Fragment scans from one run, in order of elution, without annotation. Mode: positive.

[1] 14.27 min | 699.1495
     Mass Abundance
 467.3020       100
 496.3230        91
 438.2897        55
 389.2505        53
 447.2961        49
 380.2397        44
 409.7689        40
 313.1966        38
 429.2868        36
 583.3893        36
 467.8077        36
 679.4676        36
 496.8274        34
 564.3768        33

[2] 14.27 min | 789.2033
     Mass Abundance
 789.1998       100
 184.0720        20
 769.8383         9
 787.5181         9
 785.2026         8
 735.8353         7
 785.5312         7
 409.2635         5
 770.5199         5
 496.3159         5
 770.1619         5
 744.5004         5
 769.5174         5
 642.4401         5

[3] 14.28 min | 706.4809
     Mass Abundance
 706.4809       100
 703.9670         8
 703.7132         7
 703.4631         5
 704.2091         4
 704.4692         3
 409.2618         2
 380.2340         2
 429.2777         2
 686.8043         2
 447.2844         2
 687.1310         2
 639.4937         2
 704.7206         2

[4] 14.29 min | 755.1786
     Mass Abundance
 755.1804       100
 751.4944         4
 438.2911         2
 751.8494         2
 415.7671         2
 409.2662         2
 395.2408         2
 453.2921         2
 380.2487         2
 706.1517         2
 740.2377         2
 740.5253         2
 706.7829         2
 701.4469         2

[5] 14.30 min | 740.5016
     Mass Abundance
 740.5031       100
 721.1768         6
 687.1371         5
 687.4727         4
 736.8387         4
 737.4772         4
 491.3128         4
 721.1428         4
 721.4963         3
 467.3043         3
 720.8124         3
 108.0846         3
 687.7987         3
 720.8326         3

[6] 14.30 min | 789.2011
     Mass Abundance
 789.2018       100
 769.8356         7
 787.5245         5
 184.0726         4
 785.1879         4
 751.2492         3
 117.0888         3
 175.1359         3
 505.3382         3
 706.1276         3
 735.4993         2
 754.4973         2
 447.2795         2
 563.3760         2

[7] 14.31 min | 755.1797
     Mass Abundance
 755.1793       100
 751.5113         3
 751.7530         3
 739.9789         3
 706.4796         3
 706.1503         3
 467.8157         3
 751.2432         3
 714.7170         2
 424.2720         2
 496.3304         2
 714.9628         2
 438.2928         2
 468.3173         2

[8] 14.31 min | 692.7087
     Mass Abundance
 692.7076       100
 175.1335        23
 233.1742        19
 244.1632        11
 689.2043        11
 108.0851        11
 137.1088        10
 689.7047         9
 689.4507         9
 412.2410         9
 186.1209         9
 505.3133         9
 668.1262         8
 690.4753         8

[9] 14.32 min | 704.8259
     Mass Abundance
 701.8091       100
 351.2254        49
 702.1431        43
 409.2628        41
 679.4512        40
 438.2861        35
 175.1298        35
 467.3068        28
 447.2880        28
 506.3416        27
 313.1948        27
 621.4205        26
 331.2053        26
 380.2473        26

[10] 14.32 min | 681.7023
     Mass Abundance
 681.7023       100
 678.6997        15
 467.3059        13
 678.4631        12
 667.4478        12
 678.1866        10
 612.4138         9
 496.3322         8
 175.1355         8
 438.2828         8
 371.2385         7
 667.1978         7
 467.8006         7
 233.1771         6

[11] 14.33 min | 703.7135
     Mass Abundance
 703.7170       100
 701.4759        62
 701.8067        60
 467.8094        36
 702.1408        34
 409.2642        26
 496.3331        26
 467.3056        26
 438.2847        25
 313.1954        24
 525.3522        23
 380.2469        22
 505.3357        19
 621.4304        19

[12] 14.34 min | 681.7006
     Mass Abundance
 681.7045       100
 678.6984        16
 438.2867        12
 380.2391        12
 518.3409        11
 678.1838         9
 467.3038         9
 496.8238         9
 439.7678         9
 554.3598         9
 615.4886         8
 410.2726         7
 438.7834         7
 466.2967         7

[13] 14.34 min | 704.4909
     Mass Abundance
 701.4750       100
 702.1405        89
 438.2773        87
 701.8088        79
 409.2685        60
 467.3058        59
 233.1788        54
 447.2875        47
 186.1226        47
 371.2415        41
 679.4500        38
 554.8862        37
 583.4014        36
 680.4559        36

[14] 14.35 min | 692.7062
     Mass Abundance
 692.7081       100
 166.1238        18
 389.2465        13
 689.6981        11
 215.1628        11
 157.0980        11
 505.3275        10
 689.4557        10
 447.2901         9
 623.4244         8
 656.7191         8
 175.1369         8
 621.3913         8
 622.4207         7

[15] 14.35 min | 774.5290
     Mass Abundance
 774.5243       100
 721.1517        15
 720.8360        13
 754.8444        12
 771.2059        11
 755.2018         9
 729.4827         9
 721.5024         8
 773.0096         8
 108.0826         7
 770.5102         7
 117.0909         7
 755.2521         7
 755.5032         6

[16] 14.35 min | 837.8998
     Mass Abundance
 837.8994       100
 818.8824         9
 784.5189         7
 740.8358         6
 765.7598         6
 789.1945         5
 834.2118         5
 165.9280         5
 714.9506         5
 147.1052         4
 774.8240         4
 836.0666         4
 777.0194         4
 788.5121         4

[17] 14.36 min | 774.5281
     Mass Abundance
 774.5272       100
 754.8376         8
 721.1652         6
 770.5178         6
 755.5128         6
 755.1654         5
 437.2712         5
 721.4819         4
 402.7597         4
 467.3011         4
 720.8256         4
 769.8571         4
 347.2069         3
 612.4185         3

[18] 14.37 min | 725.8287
     Mass Abundance
 725.8284       100
 706.1467        18
 706.4786        15
 706.8168        10
 722.4937         6
 467.3118         5
 707.1500         5
 723.5013         4
 409.2660         4
 707.4755         4
 496.3239         4
 722.1918         4
 389.2510         4
 487.3258         4

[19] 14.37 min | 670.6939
     Mass Abundance
 670.6954       100
 667.7812        21
 667.4423        15
 667.6974        15
 667.2032        13
 667.1080        12
 668.1098        11
 668.7813        11
 656.4269        10
 632.5897         9
 613.6240         8
 657.5403         8
 648.2241         7
 518.3544         7

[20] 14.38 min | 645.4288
     Mass Abundance
 645.4307       100
 643.4485        13
 641.9057        10
 364.1960         8
 340.1763         6
 523.3301         6
 641.6804         6
 633.5039         6
 547.0145         6
 641.8049         6
 350.7145         5
 642.2133         5
 359.7356         5
 367.2228         5

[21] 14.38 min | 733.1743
     Mass Abundance
 729.4824       100
 447.2868        98
 729.9865        95
 433.2733        88
 467.3109        86
 489.3156        84
 402.2520        83
 409.2602        80
 518.3487        80
 402.7489        75
 554.3716        69
 186.1223        64
 707.4761        60
 431.2823        58

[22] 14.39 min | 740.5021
     Mass Abundance
 740.5043       100
 563.3680         2
 438.2936         2
 696.4410         2
 117.0893         2
 737.2008         2
 344.2160         1
 696.2133         1
 489.3342         1
 496.3272         1
 737.4949         1
 691.4550         1
 467.3120         1
 687.1204         1

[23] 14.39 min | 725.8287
     Mass Abundance
 725.8287       100
 706.4735         8
 722.4896         5
 706.1407         5
 525.3537         4
 496.3217         4
 505.3403         4
 679.4536         4
 438.7943         4
 487.3232         3
 424.2746         3
 524.3344         3
 380.2454         3
 722.1538         3

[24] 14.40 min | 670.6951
     Mass Abundance
 670.6936       100
 668.4690        15
 668.4345        11
 667.7894        11
 496.3348         9
 453.2922         8
 668.1165         8
 667.9496         8
 667.1885         8
 427.2701         7
 667.4350         7
 668.5377         7
 541.3503         7
 650.4351         7

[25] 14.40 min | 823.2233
     Mass Abundance
 823.2233       100
 804.2140        10
 803.8777        10
 819.2107         8
 769.5291         6
 769.8549         5
 504.3178         5
 706.1451         5
 770.1714         5
 821.5672         4
 525.3649         4
 693.1779         4
 740.1260         4
 692.7273         4

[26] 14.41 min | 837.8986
     Mass Abundance
 837.8972       100
 461.2976         9
 186.1277         8
 835.2672         7
 798.5526         6
 774.1794         6
 740.4979         5
 475.3204         5
 175.1313         5
 784.5259         5
 706.1173         5
 754.4994         5
 519.3289         5
 788.8434         5

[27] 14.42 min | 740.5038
     Mass Abundance
 740.5048       100
 489.3241         2
 687.1281         2
 505.3214         2
 179.1173         2
 577.3949         2
 175.1275         2
 273.1865         2
 725.5031         2
 549.3694         2
 438.2884         2
 736.8766         2
 696.4517         2
 518.3358         1

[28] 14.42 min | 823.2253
     Mass Abundance
 823.2228       100
 770.1834         9
 769.8400         9
 726.1940         6
 820.5515         6
 795.5348         6
 803.8631         5
 804.8812         5
 788.8641         5
 774.5140         5
 819.5606         5
 556.8474         4
 780.9965         4
 693.7557         4

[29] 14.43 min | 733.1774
     Mass Abundance
 730.8146       100
 438.2932        84
 460.7984        71
 402.7553        69
 179.1111        66
 729.4725        65
 547.3561        64
 433.2722        62
 402.2591        57
 731.1524        53
 431.2773        53
 373.2353        52
 496.3242        52
 518.3470        51

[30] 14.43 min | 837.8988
     Mass Abundance
 837.9031       100
 725.8280         8
 482.2986         7
 836.3102         7
 345.2127         6
 833.8330         6
 755.5010         6
 262.8336         6
 489.8045         6
 139.0734         5
 255.1547         5
 766.2664         5
 679.4622         5
 157.0988         5

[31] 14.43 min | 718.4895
     Mass Abundance
 438.2832       100
 467.3050        79
 496.3312        77
 467.8081        70
 716.4817        66
 438.7888        65
 583.3887        64
 380.2455        63
 447.2981        61
 409.7661        58
 525.3519        51
 714.9777        48
 157.0998        45
 389.2484        45

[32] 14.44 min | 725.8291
     Mass Abundance
 725.8293       100
 706.1467         2
 621.4162         2
 496.8296         2
 496.3216         2
 706.4742         2
 505.3355         2
 706.8115         2
 389.2519         2
 438.7926         2
 583.3964         2
 438.2897         2
 681.9488         2
 467.3041         2

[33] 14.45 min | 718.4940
     Mass Abundance
 447.2958       100
 438.2850        82
 496.3283        81
 525.3474        60
 467.8102        56
 496.8311        55
 380.2453        45
 409.7721        45
 438.7872        44
 371.2383        42
 715.4641        40
 351.2221        39
 505.3314        39
 467.3060        38

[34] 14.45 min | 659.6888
     Mass Abundance
 659.6907       100
 429.2884         9
 658.1071         9
 624.9161         7
 570.3716         7
 425.9466         7
 655.9542         7
 541.8785         6
 658.0356         6
 598.4100         6
 417.2710         6
 435.9447         6
 418.2595         6
 656.4291         6

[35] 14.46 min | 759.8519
     Mass Abundance
 759.8510       100
 706.1470        22
 706.8104        18
 740.5026        17
 740.8297        10
 706.4767        10
 184.0737         8
 718.4756         8
 707.1357         8
 756.1816         7
 740.8374         7
 467.2962         6
 741.5130         6
 743.7599         6

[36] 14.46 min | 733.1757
     Mass Abundance
 467.3040       100
 729.4861        92
 438.2884        77
 460.2990        72
 431.2750        70
 731.4826        65
 730.8182        60
 547.3656        58
 729.7356        55
 731.1467        53
 718.9650        50
 634.4252        50
 157.1227        49
 518.3458        47

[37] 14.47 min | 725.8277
     Mass Abundance
 725.8307       100
 467.3045         3
 496.8262         2
 438.2904         2
 409.2617         2
 496.3279         2
 706.1372         2
 621.4227         2
 707.4688         1
 706.4793         1
 706.8050         1
 467.8058         1
 175.1311         1
 409.7641         1

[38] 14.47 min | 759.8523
     Mass Abundance
 759.8512       100
 706.4795        13
 706.1459        12
 740.1644        10
 718.2226         6
 740.5017         6
 743.7627         5
 755.8485         5
 758.0042         5
 157.1205         5
 740.8232         5
 467.8049         5
 758.2542         5
 706.8238         4

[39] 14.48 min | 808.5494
     Mass Abundance
 808.5493       100
 789.2098         9
 766.2574         7
 789.8693         7
 770.2650         6
 725.4929         5
 157.1012         5
 766.0037         5
 804.5307         5
 755.8646         5
 409.2693         5
 643.5023         5
 788.8624         4
 446.7944         4

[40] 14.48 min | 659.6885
     Mass Abundance
 659.6876       100
 656.1801        12
 656.6804         9
 380.2520         8
 656.9633         8
 429.2758         7
 381.2274         7
 554.3777         7
 621.4113         6
 658.0454         6
 621.6562         5
 657.6575         5
 359.2222         5
 656.4177         5

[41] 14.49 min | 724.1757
     Mass Abundance
 721.1582       100
 721.4870        98
 721.9854        97
 721.7297        88
 721.8220        76
 438.2926        68
 621.4146        60
 409.7712        59
 720.8131        57
 722.2285        52
 563.3729        48
 706.9512        47
 496.3302        47
 467.3066        46

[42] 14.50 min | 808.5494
     Mass Abundance
 808.5505       100
 788.8696         5
 804.5355         5
 755.5092         5
 750.4977         4
 755.1759         4
 759.5298         3
 789.5424         3
 769.3046         3
 789.1984         3
 789.8870         3
 755.8481         3
 797.2876         3
 755.0159         3

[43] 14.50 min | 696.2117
     Mass Abundance
 696.2152       100
 692.9419        17
 692.7058        12
 693.4617        11
 409.2648        10
 693.2109         9
 438.2864         8
 411.9419         8
 681.9808         8
 525.8539         8
 496.8369         7
 389.2377         7
 621.4193         6
 331.1983         6

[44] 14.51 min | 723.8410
     Mass Abundance
 721.4874       100
 721.9828        95
 721.1547        94
 438.2861        66
 409.2641        59
 720.8214        58
 721.7257        50
 722.2288        48
 679.4621        47
 467.3082        36
 447.2926        33
 707.4720        30
 438.7941        29
 496.3300        29

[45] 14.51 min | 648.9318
     Mass Abundance
 648.9333       100
 647.0325        42
 645.6704        37
 645.9422        30
 461.3018        21
 352.2031        20
 646.4437        19
 645.4357        18
 102.0668        15
 597.9150        14
 645.3894        14
 562.3656        14
 439.2811        14
 583.3758        14

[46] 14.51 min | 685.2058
     Mass Abundance
 685.2057       100
 681.7062        39
 681.9473        27
 682.1995        20
 682.4511        19
 683.1406        12
 613.4069        11
 682.9821        10
 117.0885        10
 499.0087         9
 504.3246         8
 587.6522         8
 598.4067         7
 681.8747         7

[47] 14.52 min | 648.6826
     Mass Abundance
 648.6806       100
 645.4316        21
 645.1766        14
 490.8444        11
 365.1042         9
 313.1910         9
 476.3060         9
 546.8562         9
 632.5114         9
 285.1715         8
 467.3120         8
 293.1958         8
 645.6781         8
 343.2150         8

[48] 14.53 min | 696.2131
     Mass Abundance
 696.2125       100
 692.9561        23
 692.7130        12
 380.2579        11
 496.3286        11
 525.3484        11
 682.2043        10
 693.2127        10
 583.8851        10
 438.2948         9
 365.1080         8
 659.9308         8
 693.6653         8
 380.2217         8

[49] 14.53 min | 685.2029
     Mass Abundance
 685.2061       100
 681.6956        35
 681.9421        28
 682.1979        20
 682.4451        18
 186.1223        17
 431.9314        14
 670.4465        13
 670.9220        12
 682.9511        12
 671.4638        12
 665.4384        11
 683.1393        10
 682.9903         8

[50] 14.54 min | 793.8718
     Mass Abundance
 793.8743       100
 740.1719        21
 740.4874        13
 791.7681        11
 774.5289        11
 741.1656        10
 791.2705        10
 791.5280         9
 740.8415         9
 789.5283         7
 791.0180         7
 395.7527         7
 725.5043         7
 792.0092         6

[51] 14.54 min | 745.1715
     Mass Abundance
 745.1741       100
 743.4871        28
 725.4944        20
 725.8297        16
 726.1599        14
 741.5002        11
 726.5043        10
 728.9929         8
 525.8531         6
 729.2343         6
 740.2343         6
 438.2899         5
 741.1544         5
 496.3451         5

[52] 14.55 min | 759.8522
     Mass Abundance
 759.8510       100
 743.7321         4
 758.2496         3
 758.0156         3
 518.3497         2
 740.1703         2
 740.8430         2
 706.4977         2
 706.1403         2
 743.9960         2
 437.2599         2
 576.3682         2
 743.7711         2
 717.9797         2

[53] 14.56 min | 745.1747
     Mass Abundance
 745.1730       100
 725.8231        25
 725.4921        12
 743.4933        10
 726.1620         8
 741.5060         7
 313.1960         5
 458.7984         4
 707.2203         4
 706.9555         4
 726.4990         4
 741.1650         4
 729.4819         4
 721.1638         3

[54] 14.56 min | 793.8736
     Mass Abundance
 793.8748       100
 740.1687         9
 791.2772         6
 740.5045         6
 791.7739         5
 791.5277         5
 740.8274         4
 775.2005         4
 774.9039         4
 409.2648         4
 775.2147         4
 419.2575         4
 774.8605         4
 789.8760         4

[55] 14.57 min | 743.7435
     Mass Abundance
 740.5032       100
 741.1667        77
 740.8418        73
 743.7413        62
 740.1713        52
 725.8339        24
 725.4881        23
 741.5044        18
 740.2710        14
 741.8516        11
 739.9853        10
 117.0898        10
 721.8167         9
 496.8273         9

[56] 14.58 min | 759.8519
     Mass Abundance
 759.8519       100
 758.0264         4
 740.5108         3
 758.2572         3
 740.1713         3
 438.2942         3
 737.5024         2
 518.3380         2
 758.0171         2
 490.9684         2
 679.4680         2
 744.5246         2
 184.0714         2
 375.2340         2

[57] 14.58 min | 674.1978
     Mass Abundance
 674.1981       100
 670.9517        41
 670.6922        36
 671.1960        23
 671.4673        17
 670.4564        15
 659.4421        13
 671.9576        12
 648.0626        10
 412.9043        10
 377.9204        10
 368.8868         9
 661.4222         9
 548.3424         9

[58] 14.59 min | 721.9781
     Mass Abundance
 721.9797       100
 718.4769        29
 409.7600        28
 679.4582        27
 718.7178        27
 467.3077        25
 380.7445        25
 409.2680        25
 583.3882        23
 505.3399        23
 313.1959        22
 496.3234        22
 438.2839        22
 438.7913        22

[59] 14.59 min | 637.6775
     Mass Abundance
 637.6750       100
 634.4308        21
 158.0983        16
 473.8122        15
 633.9039        15
 634.9202        15
 431.2703        14
 512.6657        14
 108.0827        14
 634.1675        14
 635.1745        14
 439.9475        13
 453.3012        13
 610.3947        13

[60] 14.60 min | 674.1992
     Mass Abundance
 674.1971       100
 671.2048        52
 670.9468        31
 670.7067        25
 671.6883        17
 671.7300        15
 671.4438        15
 672.4557        10
 175.1352        10
 438.2918        10
 637.4481         9
 545.9171         9
 402.7601         8
 642.4359         8

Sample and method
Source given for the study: Mus musculus
Mass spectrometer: maXis
Study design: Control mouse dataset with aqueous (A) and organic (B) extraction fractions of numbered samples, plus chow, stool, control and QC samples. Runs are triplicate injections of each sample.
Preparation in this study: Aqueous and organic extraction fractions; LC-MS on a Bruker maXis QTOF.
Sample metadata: material: chow diet; extract: aqueous
Study: Mouse dataset
